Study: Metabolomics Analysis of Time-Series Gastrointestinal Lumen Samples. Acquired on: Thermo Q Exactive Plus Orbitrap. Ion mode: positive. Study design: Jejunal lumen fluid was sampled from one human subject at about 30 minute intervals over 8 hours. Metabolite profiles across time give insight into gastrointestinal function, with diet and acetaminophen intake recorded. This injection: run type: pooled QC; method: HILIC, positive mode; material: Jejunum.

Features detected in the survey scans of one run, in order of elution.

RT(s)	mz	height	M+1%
241	227.1031	3.3e5	-
241	101.0793	6.6e5	-
241	344.2805	3.4e5	-
242	214.0314	5.7e5	-
242	484.3642	4.3e5	-
243	356.2804	8.9e5	23
243	74.0966	1.7e6	-
243	101.0793	7.5e5	-
244	214.0354	4.7e5	-
245	135.1019	1.0e6	-
245	101.0793	7.3e5	-
245	88.1123	9.7e5	-
245	238.0717	6.0e5	16
245	214.1475	5.7e5	-
245	283.1295	3.5e5	-
246	222.0769	2.5e5	-
246	432.3885	2.4e5	-
246	74.0966	1.6e6	-
246	124.0872	4.1e5	-
247	214.0855	1.8e6	-
247	60.0447	8.4e5	-
247	214.0316	6.5e5	-
247	214.1444	4.0e5	-
247	88.1123	9.4e5	-
247	214.0711	3.1e5	-
249	214.0358	3.9e5	-
249	240.0983	2.7e5	-
249	124.0396	3.6e5	-
250	74.0966	1.6e6	-
250	61.0400	5.5e5	-
251	174.0917	3.7e5	-
251	344.2804	3.2e5	-
251	124.0396	4.9e5	-
251	95.0493	5.2e5	-
251	124.0872	3.7e5	-
251	86.0966	2.5e5	-
252	77.0387	2.0e6	-
252	392.2440	4.2e5	-
253	88.1123	1.1e6	-
253	347.1861	2.9e5	-
253	198.1772	2.7e5	-
253	301.1191	9.2e5	20
253	356.2803	8.9e5	26
253	152.1074	4.0e5	-
254	102.1280	1.2e6	-
254	252.1099	2.4e5	-
254	431.3852	7.5e5	-
254	214.0355	4.6e5	-
254	342.2647	8.5e5	24
256	214.0306	5.3e5	-
257	88.1123	1.1e6	-
257	257.1141	2.4e5	-
257	144.9828	1.4e6	-
257	102.1281	1.3e6	-
257	60.0447	8.8e5	-
257	239.1183	2.8e5	-
258	77.0387	1.7e6	-
258	88.1123	1.1e6	-
261	214.1491	5.7e5	-
262	60.0447	8.6e5	-
262	108.0810	5.8e5	-
262	79.0214	2.8e5	-
262	406.1869	3.0e5	23
263	214.1460	6.0e5	-
263	95.0493	5.4e5	-
263	88.1123	1.1e6	-
263	412.3068	3.4e5	26
265	214.0316	6.6e5	-
265	135.0920	4.7e5	9
266	212.1037	9.5e5	10
266	100.1123	4.5e5	-
266	302.2335	1.8e6	-
266	74.0966	1.6e6	-
266	101.0793	6.9e5	-
266	230.1409	3.6e5	-
267	214.0349	5.3e5	-
267	111.0919	2.9e5	-
268	466.2997	2.0e6	32
268	501.3370	1.7e6	29
268	484.3103	9.3e5	34
268	529.3683	8.2e5	32
268	97.0763	5.5e5	-
268	506.2925	4.7e5	38
268	316.2490	3.6e5	18
268	303.2368	3.0e5	-
268	74.0966	1.6e6	-
268	214.1494	5.6e5	-
268	80.1342	6.8e5	-
268	114.0916	4.5e5	-
269	328.2491	1.4e6	19
269	60.0447	9.3e5	-
269	237.0699	8.8e5	14
269	101.0793	7.0e5	-
269	170.0605	3.1e5	-
270	97.0763	9.6e5	-
270	197.0674	5.5e5	-
270	338.2332	2.6e5	-
270	88.1123	1.1e6	-
270	245.0926	6.6e5	16
272	135.1019	8.3e5	-
272	86.0602	2.7e5	-
272	81.0337	3.5e5	-
272	289.0563	3.3e5	-
273	176.0711	1.9e6	12
273	77.0388	1.7e6	-
273	214.1092	3.3e5	-
274	227.0669	3.6e5	16
274	192.1025	2.9e5	-
274	386.2911	1.9e6	22
274	472.3046	1.4e6	28
274	151.0618	1.2e6	8
274	453.3447	1.2e6	-
274	88.1123	1.1e6	-
274	314.2333	1.1e6	22
274	283.1043	9.5e5	12
274	414.3013	2.6e6	-
274	198.1773	2.8e5	-
275	214.0711	4.4e5	-
275	123.1000	1.1e6	-
276	415.3047	8.0e5	-
276	454.3480	3.3e5	-
276	494.3486	6.4e5	21
277	135.1019	9.7e5	-
277	60.0447	8.4e5	-
278	358.2598	2.5e6	24
278	184.0643	2.3e6	6
278	466.2998	1.9e6	28
278	501.3370	1.7e6	27
278	484.3104	8.4e5	32
278	529.3683	7.7e5	40
278	229.1223	4.6e5	-
278	104.1072	4.3e5	-
278	506.2925	4.1e5	39
278	300.2179	3.9e5	-
278	539.4071	3.8e5	-
278	512.3958	2.5e5	40
278	206.1029	2.4e5	-
279	226.1193	9.9e5	-
279	484.3644	6.0e5	26
279	130.0866	3.4e5	-
279	194.1180	3.1e5	-
279	92.0371	3.1e5	-
279	384.2753	2.9e5	32
279	258.0979	2.4e5	-
279	214.0345	6.0e5	-
280	144.9825	2.2e6	-
280	356.2440	3.1e5	-
281	206.0515	1.4e6	-
281	205.0435	6.2e5	-
281	334.1504	3.3e5	-
282	88.1123	1.3e6	-
282	251.0492	3.9e5	-
282	116.1436	3.0e5	-
282	142.1231	3.0e5	-
282	312.2177	2.5e5	-
282	100.1123	1.0e6	5
282	270.1278	6.3e5	14
283	225.0698	1.2e6	12
283	138.0917	9.3e5	-
283	214.1474	6.7e5	10
283	223.0544	3.7e5	-
283	329.1755	3.7e5	20
283	252.1170	3.6e5	-
283	479.1195	2.5e5	-
284	102.1280	2.0e6	-
284	214.1017	1.2e6	10
284	98.0967	6.6e5	-
284	166.0867	6.0e5	14
284	150.1030	4.1e5	-
284	144.9825	2.2e6	-
284	328.1187	8.1e5	21
285	279.1346	2.5e5	-
285	124.0872	4.8e5	-
285	324.1926	2.9e5	-
285	130.1594	2.7e5	-
285	288.2177	2.4e5	-
286	227.1031	7.5e5	-
286	198.1773	3.1e5	-
286	333.1565	2.6e5	-
287	150.0917	1.1e6	-
287	214.1059	5.4e5	-
287	103.9558	3.0e5	-
287	93.0576	4.7e5	-
287	214.1092	3.4e5	-
288	79.0418	2.7e5	-
288	78.0340	2.5e5	-
288	214.1023	1.1e6	-
288	585.2717	7.4e5	29
288	214.0744	4.9e5	-
288	584.2646	3.4e5	-
288	111.0555	2.7e5	-
289	310.2021	1.4e6	16
289	136.0621	1.1e6	-
289	61.0400	6.2e5	-
289	358.2596	1.4e6	20
289	347.1249	3.3e5	-
289	444.3118	2.6e5	-
289	121.9665	2.6e5	-
290	257.1139	1.1e6	-
290	146.9807	1.1e6	-
290	214.1493	7.1e5	-
290	274.2748	6.2e5	-
290	176.1287	3.2e5	-
290	214.0710	2.9e5	-
290	268.2642	1.1e6	-
290	497.3868	6.4e5	-
290	60.0641	3.3e5	-
290	178.1232	2.9e5	-
290	77.0388	2.1e6	10
290	473.3078	7.0e5	-
290	735.5900	5.3e5	-
290	214.0300	5.1e5	-
290	585.3769	3.1e5	-
291	214.0807	1.2e6	-
291	214.1482	7.4e5	-
291	706.4282	2.4e5	-
292	429.8416	2.7e5	-
293	201.1643	9.4e5	-
293	481.3647	4.0e5	-
293	80.0496	3.9e5	-
293	117.0701	6.1e5	-
293	147.1172	4.5e5	-
293	103.8261	4.4e5	-
293	506.3310	4.3e5	-
293	175.1486	4.0e5	-
293	99.9576	3.4e5	-
293	103.5731	2.5e6	-
293	108.0780	2.3e6	-
293	105.0701	1.9e6	9
293	108.3264	1.1e6	-
293	103.8239	7.0e5	-
293	450.5041	6.8e5	23
293	450.1540	6.4e5	-
293	79.0544	5.9e5	-
293	159.1172	5.8e5	-
293	81.0700	4.8e5	-
293	158.0817	4.0e5	-
294	450.4966	8.8e5	18
294	145.1015	7.8e5	-
294	141.0702	3.9e5	-
294	177.1279	3.6e5	-
294	103.5753	1.5e6	-
294	119.0858	1.3e6	-
294	286.2747	1.0e6	-
294	115.0545	8.4e5	-
294	133.1014	6.9e5	-
294	108.3288	6.5e5	-
294	142.0779	5.4e5	-
294	93.0701	5.4e5	-
294	131.0858	5.3e5	-
294	143.0859	4.2e5	-
294	149.1330	4.1e5	-
294	95.0857	3.9e5	-
295	339.2690	2.0e6	21
295	494.3598	1.2e6	-
295	128.0623	1.0e6	-
295	116.8348	8.1e5	-
295	129.0701	7.6e5	-
295	107.0858	6.3e5	-
295	470.3574	5.1e5	-
295	116.8374	4.6e5	-
295	215.1801	4.4e5	-
295	321.2585	5.1e5	-
296	472.3043	2.5e6	-
296	214.1023	9.6e5	-
296	105.0450	3.7e5	-
296	881.6261	3.4e5	-
296	121.1015	3.4e5	-
297	449.3104	6.0e5	-
297	214.0745	5.1e5	-
297	488.2783	3.5e5	-
297	214.0854	1.9e6	-
297	77.0388	1.7e6	-
297	430.2964	1.4e6	-
298	448.3070	2.0e6	-
298	506.3306	4.1e5	-
299	214.1455	7.6e5	-
299	95.0494	7.0e5	-
299	414.4523	3.0e5	-
299	112.8316	8.6e5	-
299	321.2586	5.0e5	-
299	143.0859	4.4e5	-
300	112.8290	1.4e6	-
300	169.1017	3.1e5	-
300	214.0702	2.6e5	-
300	371.3279	6.0e5	-
300	129.0701	4.8e5	-
300	432.1515	4.1e5	-
300	451.1550	3.4e5	-
300	142.0781	3.4e5	-
300	451.5066	3.4e5	-
301	286.2020	1.9e6	22
301	214.1012	9.5e5	-
301	379.2964	6.4e5	-
301	447.6965	4.5e5	-
301	124.0760	1.9e6	-
301	60.0447	1.1e6	-
301	304.1795	6.0e5	-
302	308.1864	2.0e6	22
302	228.1966	5.1e5	-
302	118.1229	4.0e5	-
302	208.0627	2.4e5	-
303	144.9825	2.3e6	5
303	338.3426	6.9e5	35
303	230.1184	4.7e5	-
303	195.1580	2.5e5	-
303	152.1074	5.4e5	-
303	180.1024	3.1e5	-
303	111.0555	2.6e5	-
304	216.1025	5.4e5	25
304	192.0659	3.5e5	-
304	305.1616	3.3e5	-
304	431.3849	3.0e5	-
304	259.1483	2.9e5	-
304	367.1298	2.6e5	-
304	94.0654	2.4e6	-
304	214.1459	6.6e5	-
304	151.0969	4.5e5	-
304	134.0815	4.1e5	-
304	116.1436	3.8e5	-
304	203.1395	2.6e5	-
305	102.1280	2.5e6	8
305	196.1661	3.4e5	-
305	62.5965	2.7e5	-
305	80.0496	2.4e5	-
305	310.2022	7.6e5	21
305	136.0485	5.8e5	-
305	138.0917	3.5e5	-
305	456.3330	2.7e5	-
306	228.1228	8.3e5	-
306	289.0476	6.3e5	-
306	219.0481	5.7e5	-
306	214.0711	3.8e5	-
306	113.7309	3.4e5	-
306	172.1197	1.6e6	-
306	137.0461	9.5e5	-
306	116.0789	3.9e5	-
306	84.0639	3.4e5	-
307	292.0664	4.8e5	-
307	60.0811	3.0e5	-
307	304.1802	2.8e5	-
307	118.0823	1.8e6	-
307	88.1123	1.7e6	-
307	210.0767	1.6e6	15
307	175.1386	8.6e5	-
307	231.1416	7.0e5	-
307	160.1083	3.4e5	-
307	204.1025	2.9e5	-
307	585.3634	2.9e5	-
307	139.0673	2.7e5	-
308	566.4003	2.6e6	31
308	77.0388	2.1e6	-
308	214.0807	1.2e6	-
308	166.1230	7.3e5	-
308	190.0867	3.5e5	-
308	142.0042	2.7e5	-
308	214.1019	1.1e6	-
308	152.0710	9.1e5	-
308	214.1493	6.7e5	-
308	214.0744	5.9e5	-
308	104.0708	3.0e5	-
309	386.2912	5.7e5	-
309	624.4427	6.2e5	33
309	214.0358	5.1e5	-
309	114.0915	4.0e5	-
309	166.0867	3.5e5	-
309	226.1810	3.3e5	-
310	621.4237	1.1e6	34
310	74.0966	1.7e6	-
310	472.3433	1.6e6	32
310	490.3539	1.2e6	32
310	566.4208	7.6e5	30
310	384.2753	6.6e5	-
310	330.2282	5.8e5	21
310	454.3326	4.1e5	-
310	530.3468	4.1e5	42
310	512.2686	3.7e5	-
310	260.1864	2.5e5	-
310	198.1773	2.5e5	-
311	102.1280	2.6e6	-
311	128.0821	6.4e5	-
311	214.0303	5.3e5	-
311	214.1094	3.5e5	-
311	500.2864	3.1e5	35
311	506.3488	2.8e5	-
311	142.9968	2.4e5	-
312	515.3163	9.0e5	27
312	551.4068	5.7e5	37
312	61.0400	4.8e5	-
312	345.2758	3.0e5	-
313	84.0810	1.2e6	9
313	524.3593	2.5e5	-
314	392.2555	1.1e6	20
314	465.3336	1.1e6	33
314	543.3477	8.3e5	38
314	520.2718	6.0e5	24
314	100.1123	5.0e5	-
314	699.2863	4.4e5	48
314	88.1123	1.9e6	-
314	493.3650	1.2e6	30
